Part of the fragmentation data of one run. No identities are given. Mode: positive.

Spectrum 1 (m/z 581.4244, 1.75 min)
184.073 / 10, 185.077 / 2, 505.349 / 6, 522.354 / 11, 523.359 / 100

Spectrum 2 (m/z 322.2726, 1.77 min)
151.097 / 4, 179.046 / 4, 207.141 / 3, 239.148 / 15, 280.169 / 4, 287.169 / 4, 305.216 / 5, 305.242 / 4, 305.262 / 6, 322.277 / 100

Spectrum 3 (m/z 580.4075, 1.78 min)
104.108 / 2, 184.073 / 12, 504.344 / 7, 522.355 / 100, 580.406 / 14

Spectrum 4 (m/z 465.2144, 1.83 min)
119.086 / 10, 213.053 / 12, 220.124 / 34, 235.148 / 100, 237.164 / 27, 259.012 / 20, 281.110 / 11, 313.135 / 12, 331.146 / 44, 465.219 / 14

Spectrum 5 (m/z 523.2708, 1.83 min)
59.063 / 4, 104.108 / 21, 105.111 / 5, 125.000 / 6, 184.074 / 100, 185.077 / 26, 340.297 / 5, 505.348 / 60, 521.691 / 3, 523.269 / 14

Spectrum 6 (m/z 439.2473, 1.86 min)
133.064 / 4, 135.081 / 6, 159.116 / 2, 207.102 / 5, 263.127 / 3, 305.177 / 4, 319.195 / 100, 320.200 / 3, 379.218 / 14, 439.248 / 49

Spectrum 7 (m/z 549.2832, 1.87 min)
59.063 / 11, 104.106 / 4, 119.087 / 6, 184.074 / 17, 185.077 / 5, 437.194 / 4, 490.240 / 4, 531.362 / 8, 532.275 / 24, 549.288 / 100

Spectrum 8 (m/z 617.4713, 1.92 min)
415.259 / 1, 416.254 / 1, 417.259 / 4, 418.258 / 2, 473.258 / 4, 532.335 / 12, 599.458 / 3, 599.493 / 1, 600.454 / 1, 617.473 / 100

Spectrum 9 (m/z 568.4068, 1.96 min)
104.108 / 3, 184.073 / 12, 492.344 / 7, 510.355 / 100, 568.408 / 15

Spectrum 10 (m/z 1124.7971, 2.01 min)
473.263 / 6, 530.358 / 15, 532.337 / 91, 594.372 / 3, 1124.803 / 100

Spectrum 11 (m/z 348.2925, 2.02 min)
98.985 / 31, 129.071 / 9, 174.990 / 10, 176.989 / 12, 252.998 / 13, 254.997 / 13, 265.124 / 10, 295.239 / 14, 331.001 / 87, 348.294 / 100

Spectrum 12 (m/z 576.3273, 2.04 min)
88.114 / 20, 119.086 / 36, 133.065 / 8, 235.149 / 3, 263.128 / 15, 307.119 / 4, 397.202 / 15, 411.182 / 7, 531.275 / 81, 576.329 / 100

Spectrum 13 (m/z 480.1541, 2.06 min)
207.032 / 52, 223.064 / 68, 267.000 / 15, 281.052 / 100, 297.081 / 51, 339.296 / 9, 355.067 / 41, 371.103 / 28, 445.124 / 16, 463.134 / 32

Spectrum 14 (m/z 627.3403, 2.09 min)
97.078 / 58, 139.123 / 17, 526.391 / 13, 531.272 / 2, 564.376 / 2, 583.325 / 4, 592.460 / 2, 627.344 / 100

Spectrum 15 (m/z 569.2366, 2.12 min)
335.181 / 1, 397.059 / 2, 453.107 / 1, 453.128 / 1, 455.136 / 8, 509.185 / 6, 509.206 / 3, 511.197 / 13, 569.229 / 100

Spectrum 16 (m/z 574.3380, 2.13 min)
88.114 / 16, 119.085 / 16, 184.073 / 8, 271.138 / 6, 421.207 / 25, 487.241 / 13, 533.167 / 10, 539.282 / 9, 557.289 / 56, 574.339 / 100

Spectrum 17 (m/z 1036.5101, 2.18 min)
119.087 / 4, 263.128 / 4, 397.204 / 8, 411.183 / 4, 506.357 / 7, 531.275 / 100, 546.350 / 9, 547.350 / 5, 548.299 / 44, 1036.512 / 49

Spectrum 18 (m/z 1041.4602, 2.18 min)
510.359 / 4, 511.355 / 6, 546.347 / 16, 547.356 / 15, 553.257 / 100, 861.594 / 2, 913.533 / 2, 921.641 / 5, 1041.468 / 52

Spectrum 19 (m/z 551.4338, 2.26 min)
119.086 / 29, 120.088 / 12, 184.072 / 22, 295.193 / 78, 414.202 / 14, 491.281 / 13, 506.360 / 15, 507.353 / 13, 534.291 / 100, 551.430 / 39

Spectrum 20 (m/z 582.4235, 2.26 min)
104.107 / 2, 184.073 / 12, 506.361 / 7, 524.371 / 100, 582.424 / 13

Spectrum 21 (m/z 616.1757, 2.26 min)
498.153 / 2, 557.159 / 13, 616.176 / 100

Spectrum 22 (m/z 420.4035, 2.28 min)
88.114 / 100, 171.138 / 89, 312.997 / 30, 325.048 / 41, 337.222 / 24, 385.287 / 42, 403.298 / 26, 403.308 / 13, 403.319 / 29, 420.407 / 71

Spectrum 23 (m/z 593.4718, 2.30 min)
279.227 / 6, 305.248 / 5, 403.361 / 7, 540.441 / 5, 557.455 / 19, 558.458 / 44, 561.812 / 5, 575.471 / 43, 576.462 / 16, 593.477 / 100

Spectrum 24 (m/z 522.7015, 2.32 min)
104.108 / 79, 184.075 / 98, 469.403 / 48, 487.416 / 49, 504.332 / 75, 504.410 / 100, 505.429 / 75

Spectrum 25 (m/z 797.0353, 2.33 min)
104.107 / 3, 184.074 / 3, 487.281 / 19, 506.361 / 7, 524.372 / 75, 525.381 / 2, 546.353 / 100, 547.349 / 3, 797.040 / 23

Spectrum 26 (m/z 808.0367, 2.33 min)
104.107 / 2, 487.279 / 23, 546.353 / 100, 808.033 / 21

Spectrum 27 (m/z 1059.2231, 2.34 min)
487.289 / 1, 524.371 / 10, 525.374 / 4, 546.356 / 5, 547.358 / 2, 1047.739 / 26, 1048.738 / 26, 1049.750 / 1, 1055.840 / 1, 1059.223 / 100

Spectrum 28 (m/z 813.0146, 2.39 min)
104.108 / 4, 184.074 / 3, 506.358 / 4, 507.367 / 2, 524.370 / 11, 525.373 / 6, 530.378 / 6, 546.355 / 4, 577.288 / 1, 813.013 / 100

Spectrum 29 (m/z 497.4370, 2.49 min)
89.060 / 21, 133.086 / 26, 134.089 / 10, 177.111 / 12, 178.111 / 6, 184.071 / 6, 283.176 / 100, 284.180 / 76, 479.325 / 4, 480.398 / 60

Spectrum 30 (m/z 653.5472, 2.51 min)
59.063 / 12, 371.235 / 5, 525.178 / 4, 581.236 / 29, 635.266 / 3, 636.304 / 6, 636.504 / 3, 636.539 / 3, 637.301 / 64, 653.545 / 100

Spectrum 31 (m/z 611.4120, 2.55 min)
278.213 / 5, 279.228 / 5, 332.186 / 7, 524.364 / 12, 558.467 / 8, 576.465 / 20, 576.504 / 4, 594.486 / 7, 594.508 / 20, 611.420 / 100

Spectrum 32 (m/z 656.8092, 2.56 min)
525.182 / 8, 527.182 / 7, 581.240 / 39, 582.242 / 6, 583.247 / 30, 637.305 / 100, 639.309 / 78, 640.313 / 17, 654.331 / 11, 656.807 / 26

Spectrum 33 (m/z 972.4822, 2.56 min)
525.175 / 3, 581.243 / 17, 637.304 / 100, 638.311 / 9, 654.332 / 31, 655.337 / 3, 972.479 / 20

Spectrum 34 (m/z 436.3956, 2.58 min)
71.089 / 2, 133.084 / 2, 195.124 / 19, 293.186 / 4, 391.289 / 7, 391.339 / 9, 391.359 / 4, 418.329 / 8, 418.362 / 3, 436.400 / 100

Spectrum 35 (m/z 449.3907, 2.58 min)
59.064 / 43, 177.131 / 8, 237.158 / 9, 279.223 / 17, 305.251 / 14, 366.214 / 23, 395.329 / 8, 403.361 / 66, 413.342 / 62, 431.348 / 100

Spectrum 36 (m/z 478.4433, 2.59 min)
88.114 / 84, 165.090 / 3, 297.116 / 5, 337.278 / 2, 418.190 / 19, 442.383 / 6, 442.404 / 3, 443.372 / 6, 478.443 / 100

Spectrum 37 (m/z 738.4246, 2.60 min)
60.084 / 1, 100.113 / 1, 101.109 / 2, 102.092 / 2, 102.129 / 29, 525.178 / 1, 581.243 / 8, 637.302 / 19, 659.293 / 1, 738.419 / 100

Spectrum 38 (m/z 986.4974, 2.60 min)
581.243 / 14, 637.304 / 100, 638.312 / 7, 654.330 / 17, 655.328 / 3, 660.292 / 3, 682.362 / 93, 683.352 / 3, 683.373 / 4, 986.490 / 24

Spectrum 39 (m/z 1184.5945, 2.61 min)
119.086 / 3, 307.118 / 2, 397.201 / 6, 411.178 / 3, 531.274 / 100, 548.300 / 10, 637.306 / 9, 654.332 / 3, 1184.597 / 40

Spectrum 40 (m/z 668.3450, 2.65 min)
337.030 / 2, 393.088 / 2, 525.180 / 11, 581.243 / 39, 637.306 / 100, 638.299 / 2, 651.344 / 2, 654.331 / 20, 660.294 / 3, 668.347 / 21

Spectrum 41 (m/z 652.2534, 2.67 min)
184.072 / 5, 635.290 / 100

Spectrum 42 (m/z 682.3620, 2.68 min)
393.086 / 1, 525.178 / 3, 581.243 / 11, 637.304 / 21, 682.363 / 100

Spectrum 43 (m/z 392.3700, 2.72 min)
149.023 / 100, 150.026 / 49, 151.095 / 6, 167.034 / 13, 168.037 / 6, 271.940 / 9, 279.164 / 4, 280.162 / 8, 357.300 / 5, 392.372 / 80

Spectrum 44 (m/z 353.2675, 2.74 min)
84.081 / 3, 127.085 / 6, 137.136 / 3, 224.133 / 4, 232.919 / 1, 240.178 / 5, 335.145 / 4, 353.265 / 100

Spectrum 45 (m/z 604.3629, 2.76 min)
74.098 / 19, 88.114 / 2, 119.086 / 3, 323.279 / 2, 324.280 / 3, 397.199 / 3, 411.176 / 1, 531.279 / 20, 546.350 / 2, 604.365 / 100

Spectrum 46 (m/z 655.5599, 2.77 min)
59.063 / 3, 525.176 / 2, 526.183 / 7, 581.243 / 5, 582.246 / 31, 638.308 / 100, 655.562 / 18

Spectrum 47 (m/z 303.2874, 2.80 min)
88.113 / 26, 89.116 / 25, 107.072 / 37, 138.969 / 66, 181.014 / 22, 183.078 / 29, 199.023 / 34, 220.102 / 52, 261.167 / 42, 303.292 / 100

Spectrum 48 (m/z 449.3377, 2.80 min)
59.062 / 100, 348.205 / 7, 366.190 / 11, 366.223 / 7, 366.253 / 8, 389.164 / 31, 413.349 / 12, 431.311 / 4, 431.353 / 21, 432.196 / 12

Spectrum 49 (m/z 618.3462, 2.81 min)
88.113 / 100, 119.085 / 2, 337.237 / 2, 338.239 / 3, 340.253 / 2, 531.275 / 10

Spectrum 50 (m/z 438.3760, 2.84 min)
133.086 / 30, 169.024 / 61, 177.118 / 10, 195.118 / 12, 239.148 / 88, 355.235 / 13, 378.013 / 10, 421.267 / 44, 421.358 / 71, 438.370 / 100

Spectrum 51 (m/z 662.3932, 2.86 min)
88.113 / 30, 132.115 / 3, 132.137 / 6, 520.256 / 2, 520.279 / 4, 602.245 / 5, 660.277 / 6, 662.394 / 100

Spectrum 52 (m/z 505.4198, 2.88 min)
102.130 / 9, 133.067 / 16, 156.104 / 25, 205.154 / 8, 237.188 / 4, 279.229 / 5, 469.407 / 49, 487.422 / 100, 488.282 / 25

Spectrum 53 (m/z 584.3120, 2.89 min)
107.052 / 3, 131.087 / 3, 159.080 / 19, 175.017 / 4, 231.080 / 5, 253.126 / 5, 287.147 / 2, 483.196 / 13, 539.257 / 73, 584.313 / 100

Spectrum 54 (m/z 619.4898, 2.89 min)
88.114 / 5, 89.116 / 1, 337.233 / 1, 339.250 / 11, 619.490 / 100

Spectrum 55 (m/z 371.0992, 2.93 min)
73.047 / 13, 73.054 / 2, 88.113 / 12, 250.972 / 41, 267.007 / 69, 281.046 / 14, 355.067 / 100, 371.096 / 47

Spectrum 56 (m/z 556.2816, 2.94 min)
223.062 / 23, 268.998 / 19, 281.051 / 16, 355.066 / 18, 356.069 / 17, 357.069 / 63, 371.100 / 37, 372.097 / 16, 373.099 / 100, 539.252 / 41

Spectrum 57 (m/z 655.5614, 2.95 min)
59.064 / 8, 444.343 / 6, 526.184 / 6, 581.244 / 6, 582.245 / 28, 620.299 / 7, 638.309 / 100, 655.561 / 81

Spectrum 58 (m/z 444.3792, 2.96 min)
59.063 / 30, 102.131 / 3, 371.187 / 3, 381.366 / 6, 384.263 / 3, 399.250 / 6, 409.367 / 6, 427.230 / 4, 427.330 / 9, 444.376 / 100

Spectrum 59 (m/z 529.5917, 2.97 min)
59.064 / 11, 88.116 / 35, 144.157 / 53, 383.330 / 14, 511.367 / 17, 511.422 / 100

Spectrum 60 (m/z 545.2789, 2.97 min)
165.031 / 6, 183.041 / 15, 229.002 / 34, 379.109 / 8, 435.168 / 100, 545.279 / 44

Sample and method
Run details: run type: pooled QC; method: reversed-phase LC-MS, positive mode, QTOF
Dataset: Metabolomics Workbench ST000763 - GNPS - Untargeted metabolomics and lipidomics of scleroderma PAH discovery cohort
